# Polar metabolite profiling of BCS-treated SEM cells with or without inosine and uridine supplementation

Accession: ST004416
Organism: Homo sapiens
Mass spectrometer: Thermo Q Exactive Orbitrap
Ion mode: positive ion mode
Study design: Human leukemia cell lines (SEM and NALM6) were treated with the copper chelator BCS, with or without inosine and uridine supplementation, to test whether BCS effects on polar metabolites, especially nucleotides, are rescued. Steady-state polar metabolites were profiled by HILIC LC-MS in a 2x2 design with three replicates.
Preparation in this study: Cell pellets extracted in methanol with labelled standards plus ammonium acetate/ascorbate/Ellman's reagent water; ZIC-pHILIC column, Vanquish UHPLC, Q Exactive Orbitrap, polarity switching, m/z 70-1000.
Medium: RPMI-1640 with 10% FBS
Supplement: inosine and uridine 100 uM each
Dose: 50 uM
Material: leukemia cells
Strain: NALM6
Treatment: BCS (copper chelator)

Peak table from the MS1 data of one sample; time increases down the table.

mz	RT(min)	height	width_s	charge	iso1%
151.096	3.77	1.4e5	34	-	-
242.175	3.77	1.3e5	11	-	-
217.140	3.77	1.2e5	30	-	-
120.085	3.77	1.2e5	5	-	-
260.076	3.77	1.0e5	14	-	-
118.065	3.79	4.2e5	29	-	-
168.093	3.79	1.7e5	24	-	-
368.264	3.79	1.2e5	8	-	-
305.268	3.79	1.0e5	10	-	-
163.148	3.79	9.3e4	8	-	-
213.123	3.79	9.1e4	17	-	-
820.620	3.79	8.5e4	13	-	-
230.175	3.79	8.0e4	8	-	-
154.050	3.81	1.1e5	20	-	-
137.065	3.83	4.0e5	17	-	-
570.457	3.83	1.4e5	32	-	-
120.085	3.83	1.3e5	17	-	-
186.222	3.83	1.3e5	21	-	-
152.107	3.83	9.1e4	14	-	-
754.569	3.83	8.9e4	28	-	-
771.605	3.83	8.3e4	9	-	-
140.079	3.85	2.3e5	18	-	-
171.103	3.85	1.3e5	22	-	-
414.066	3.85	1.1e5	8	-	-
174.107	3.85	1.1e5	20	-	-
614.482	3.85	8.9e4	14	-	-
190.086	3.87	2.5e5	21	-	-
149.060	3.89	3.2e5	37	-	-
174.076	3.89	1.9e5	47	-	-
220.113	3.89	1.4e5	20	-	-
166.143	3.89	1.3e5	24	-	-
461.359	3.89	1.1e5	17	-	-
454.135	3.89	9.5e4	7	-	-
173.110	3.89	8.4e4	11	-	-
433.329	3.89	7.5e4	13	-	-
562.057	3.91	2.8e5	25	-	-
413.952	3.91	2.3e5	14	-	-
328.109	3.91	1.0e5	14	-	-
158.081	3.91	7.5e4	7	-	-
166.029	3.93	1.4e5	25	-	-
90.217	3.93	1.2e5	59	-	-
218.102	3.93	1.1e5	9	-	-
254.108	3.93	1.0e5	25	-	-
413.769	3.95	1.6e5	11	-	-
199.116	3.95	1.2e5	28	-	-
721.556	3.95	1.1e5	10	-	-
790.559	3.95	1.1e5	29	-	-
203.055	3.95	1.1e5	48	-	-
353.324	3.95	1.1e5	34	-	-
87.623	3.95	9.1e4	31	-	-
290.240	3.95	8.7e4	22	-	-
84.284	3.95	8.3e4	13	-	-
506.257	3.95	7.9e4	9	-	-
129.100	3.95	6.6e4	6	-	-
89.997	3.97	1.0e6	46	-	-
178.159	3.97	1.7e5	115	-	-
822.633	3.97	1.0e5	11	-	-
388.253	3.97	1.0e5	36	-	-
156.102	3.97	7.1e4	10	-	-
270.060	3.98	4.0e5	30	-	-
84.620	3.98	1.5e5	8	-	-
207.113	3.98	1.5e5	31	-	-
123.100	3.98	1.2e5	16	-	-
124.087	4.00	8.1e5	8	-	-
71.939	4.00	2.2e5	7	-	-
217.070	4.00	1.5e5	47	-	-
216.087	4.00	1.1e5	29	-	-
144.081	4.00	1.0e5	8	-	-
251.046	4.00	9.2e4	34	-	-
175.144	4.02	3.9e5	23	-	-
280.162	4.02	1.1e5	45	-	-
748.614	4.02	1.1e5	7	-	-
72.050	4.02	9.5e4	7	-	-
393.286	4.04	1.1e5	24	-	-
795.571	4.04	8.1e4	16	-	-
267.084	4.04	7.9e4	9	-	-
213.123	4.04	7.6e4	17	-	-
396.199	4.04	6.8e4	10	-	-
253.116	4.06	1.1e5	15	-	-
748.524	4.06	1.0e5	7	-	-
815.696	4.06	9.9e4	13	-	-
147.092	4.06	8.2e4	17	-	-
152.034	4.06	7.4e4	17	-	-
672.409	4.08	1.1e5	18	-	-
176.092	4.08	1.0e5	14	-	-
731.603	4.08	8.1e4	13	-	-
191.143	4.08	6.3e4	7	-	-
254.124	4.10	4.0e5	21	-	-
218.102	4.10	9.6e4	18	-	-
797.621	4.10	8.6e4	7	-	-
84.620	4.12	1.2e5	9	-	-
133.079	4.12	9.4e4	7	-	-
800.614	4.12	8.2e4	12	-	-
123.092	4.12	7.8e4	15	-	-
445.176	4.12	7.1e4	9	-	-
125.071	4.14	7.6e5	20	-	-
124.087	4.14	7.3e5	8	-	-
414.237	4.14	3.9e5	8	-	-
74.060	4.14	1.7e5	29	-	-
798.598	4.14	8.5e4	14	-	-
